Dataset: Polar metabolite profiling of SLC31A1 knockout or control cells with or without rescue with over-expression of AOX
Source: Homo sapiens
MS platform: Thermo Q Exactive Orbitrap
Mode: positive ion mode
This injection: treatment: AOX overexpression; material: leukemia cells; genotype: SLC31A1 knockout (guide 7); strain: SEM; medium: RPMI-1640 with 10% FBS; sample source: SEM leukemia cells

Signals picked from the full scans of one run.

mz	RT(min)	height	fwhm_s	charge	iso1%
736.745	18.25	1.1e5	13	-	-
433.330	18.25	9.9e4	116	-	-
860.741	18.25	8.9e4	9	-	-
794.797	18.25	8.2e4	10	-	-
944.722	18.25	7.5e4	7	-	-
758.723	18.25	6.9e4	12	-	-
75.100	18.25	6.4e4	52	-	-
504.838	18.25	5.5e4	9	-	-
765.768	18.25	5.3e4	7	-	-
570.783	18.25	4.4e4	9	-	-
524.820	18.27	3.9e5	12	-	-
586.819	18.27	3.6e5	10	-	-
564.836	18.27	3.2e5	15	-	-
732.799	18.27	2.4e5	10	-	-
674.740	18.27	2.1e5	13	-	-
754.777	18.27	1.1e5	13	-	-
226.910	18.27	8.6e4	10	-	-
374.865	18.27	7.8e4	12	-	-
151.096	18.27	6.4e4	107	-	-
458.874	18.27	5.9e4	20	-	-
230.140	18.27	3.8e4	96	-	-
396.872	18.30	3.6e5	16	-	-
436.839	18.30	1.5e5	13	-	-
646.755	18.30	1.5e5	14	-	-
626.834	18.30	1.2e5	12	-	-
279.159	18.30	1.1e5	107	-	-
730.736	18.30	9.6e4	14	-	-
146.081	18.30	9.0e4	111	-	-
820.728	18.30	8.4e4	12	-	-
916.737	18.30	7.5e4	17	-	-
144.138	18.30	7.1e4	107	-	-
313.143	18.30	5.4e4	104	-	-
730.708	18.30	4.1e4	7	-	-
584.756	18.32	2.5e5	14	-	-
330.876	18.32	2.4e5	16	-	-
664.792	18.32	1.6e5	15	-	-
624.771	18.32	1.4e5	15	-	-
938.720	18.32	1.3e5	10	-	-
562.774	18.32	1.3e5	15	-	-
690.716	18.32	1.2e5	12	-	-
624.745	18.32	1.0e5	12	-	-
770.752	18.32	9.3e4	10	-	-
374.891	18.32	8.5e4	18	-	-
336.871	18.32	8.0e4	15	-	-
157.134	18.32	7.2e4	94	-	-
213.160	18.32	7.1e4	113	-	-
832.754	18.32	6.7e4	15	-	-
520.784	18.32	6.1e4	14	-	-
270.900	18.32	4.7e4	13	-	-
266.923	18.32	4.7e4	9	-	-
98.096	18.32	3.8e4	32	-	-
228.909	18.35	4.2e5	18	-	-
496.830	18.35	2.7e5	23	-	-
518.812	18.35	2.3e5	15	-	-
540.795	18.35	1.7e5	12	-	-
686.770	18.35	1.7e5	17	-	-
708.753	18.35	1.4e5	14	-	-
414.819	18.35	1.3e5	20	-	-
668.739	18.35	1.1e5	13	-	-
854.732	18.35	8.1e4	12	-	-
335.876	18.35	7.3e4	15	-	-
814.718	18.35	7.0e4	9	-	-
436.826	18.35	5.2e4	11	-	-
836.696	18.35	5.0e4	9	-	-
792.733	18.35	4.5e4	8	-	-
586.755	18.35	4.3e4	11	-	-
582.810	18.35	3.9e4	8	-	-
294.226	18.35	3.2e4	18	-	-
290.268	18.35	3.0e4	54	-	-
518.786	18.37	2.8e5	15	-	-
144.922	18.37	2.8e5	24	-	-
456.811	18.37	2.8e5	15	-	-
558.828	18.37	2.4e5	21	-	-
580.811	18.37	2.2e5	15	-	-
412.846	18.37	2.1e5	23	-	-
123.055	18.37	2.0e5	11	-	-
602.793	18.37	1.8e5	15	-	-
284.876	18.37	1.4e5	20	-	-
748.767	18.37	1.3e5	16	-	-
578.748	18.37	1.2e5	18	-	-
144.974	18.37	1.1e5	21	-	-
480.791	18.37	1.1e5	18	-	-
196.938	18.37	9.4e4	34	-	-
786.726	18.37	8.7e4	27	-	-
746.712	18.37	7.3e4	18	-	-
642.809	18.37	5.5e4	20	-	-
330.864	18.37	4.6e4	18	-	-
414.845	18.37	4.4e4	27	-	-
296.131	18.37	4.1e4	83	-	-
419.859	18.37	4.1e4	11	-	-
228.232	18.37	3.6e4	102	-	-
328.880	18.37	3.3e4	11	-	-
602.730	18.37	3.3e4	27	-	-
186.918	18.40	3.3e5	26	-	-
434.829	18.40	3.1e5	20	-	-
600.731	18.40	1.7e5	27	-	-
144.935	18.40	1.3e5	18	-	-
724.728	18.40	9.9e4	17	-	-
430.792	18.40	9.7e4	23	-	-
496.765	18.40	8.7e4	23	-	-
662.730	18.40	8.1e4	29	-	-
346.849	18.40	7.8e4	24	-	-
752.714	18.40	7.2e4	15	-	-
684.708	18.40	7.1e4	24	-	-
640.720	18.40	6.7e4	17	-	-
136.022	18.40	6.3e4	67	-	-
520.811	18.40	5.7e4	11	-	-
498.828	18.40	5.4e4	20	-	-
314.889	18.40	4.5e4	17	-	-
742.765	18.40	4.2e4	12	-	-
768.690	18.40	4.2e4	27	-	-
458.809	18.40	4.1e4	18	-	-
245.233	18.40	4.0e4	14	-	-
474.847	18.40	3.5e4	21	-	-
494.767	18.42	3.8e5	23	-	-
324.829	18.42	2.3e5	20	-	-
244.883	18.42	2.2e5	21	-	-
534.761	18.42	1.7e5	24	-	-
472.785	18.42	1.5e5	23	-	-
702.745	18.42	1.3e5	24	-	-
160.894	18.42	1.2e5	12	-	-
534.786	18.42	1.1e5	23	-	-
640.746	18.42	1.1e5	20	-	-
352.844	18.42	1.0e5	20	-	-
144.882	18.42	7.7e4	17	-	-
144.975	18.42	7.2e4	24	-	-
306.882	18.42	7.1e4	17	-	-
706.690	18.42	6.2e4	20	-	-
452.801	18.42	4.6e4	17	-	-
474.783	18.42	4.6e4	20	-	-
208.060	18.42	4.6e4	83	-	-
390.865	18.42	4.1e4	20	-	-
112.095	18.42	3.0e4	14	-	-
642.720	18.42	2.8e4	24	-	-
80.954	18.45	3.1e5	26	-	-
328.865	18.45	2.9e5	23	-	-
366.820	18.45	2.8e5	21	-	-
96.928	18.45	2.4e5	21	-	-
240.886	18.45	1.7e5	20	-	-
512.804	18.45	1.7e5	18	-	-
390.800	18.45	1.7e5	20	-	-
574.803	18.45	1.6e5	20	-	-
260.857	18.45	1.6e5	17	-	-
596.786	18.45	1.5e5	23	-	-
164.898	18.45	1.2e5	21	-	-
160.908	18.45	1.1e5	12	-	-
680.762	18.45	1.1e5	23	-	-
612.756	18.45	9.5e4	20	-	-
696.736	18.45	9.4e4	15	-	-
556.765	18.45	8.9e4	23	-	-
718.720	18.45	8.6e4	27	-	-
764.742	18.45	8.4e4	24	-	-
512.739	18.45	6.0e4	17	-	-
444.794	18.45	5.9e4	17	-	-
159.149	18.45	5.3e4	40	-	-
122.945	18.45	5.2e4	21	-	-
762.681	18.45	5.1e4	21	-	-
598.784	18.45	4.9e4	15	-	-
262.855	18.45	4.2e4	18	-	-
560.827	18.45	4.1e4	18	-	-
246.882	18.45	3.8e4	11	-	-
536.785	18.45	3.8e4	15	-	-
110.060	18.45	3.6e4	40	-	-
338.804	18.47	3.0e5	17	-	-
450.803	18.47	1.8e5	21	-	-
344.839	18.47	1.5e5	21	-	-
428.819	18.47	1.3e5	20	-	-
382.794	18.47	1.2e5	17	-	-
488.760	18.47	1.1e5	17	-	-
616.701	18.47	1.1e5	20	-	-
194.118	18.47	1.0e5	116	-	-
618.764	18.47	1.0e5	24	-	-
656.721	18.47	7.2e4	20	-	-
634.738	18.47	7.1e4	18	-	-
550.761	18.47	6.6e4	20	-	-
368.818	18.47	6.5e4	20	-	-
138.919	18.47	6.2e4	24	-	-
572.740	18.47	5.2e4	18	-	-
212.212	18.47	4.5e4	54	-	-
371.314	18.47	4.1e4	91	-	-
174.076	18.47	4.1e4	104	-	-
948.679	18.47	3.9e4	28	-	-
430.818	18.47	3.8e4	15	-	-
699.740	18.47	3.7e4	8	-	-
698.735	18.47	3.6e4	18	-	-
610.693	18.47	3.5e4	15	-	-
672.696	18.47	3.5e4	14	-	-
79.990	18.47	3.3e4	21	-	-
178.036	18.47	3.2e4	9	-	-
298.813	18.50	3.8e5	17	-	-
284.837	18.50	3.7e5	20	-	-
404.776	18.50	2.1e5	20	-	-
444.769	18.50	1.8e5	18	-	-
160.895	18.50	1.5e5	12	-	-
590.777	18.50	8.3e4	17	-	-
104.071	18.50	8.2e4	111	-	-
594.723	18.50	8.0e4	18	-	-
466.777	18.50	7.7e4	18	-	-
420.750	18.50	6.4e4	11	-	-
632.675	18.50	6.0e4	15	-	-
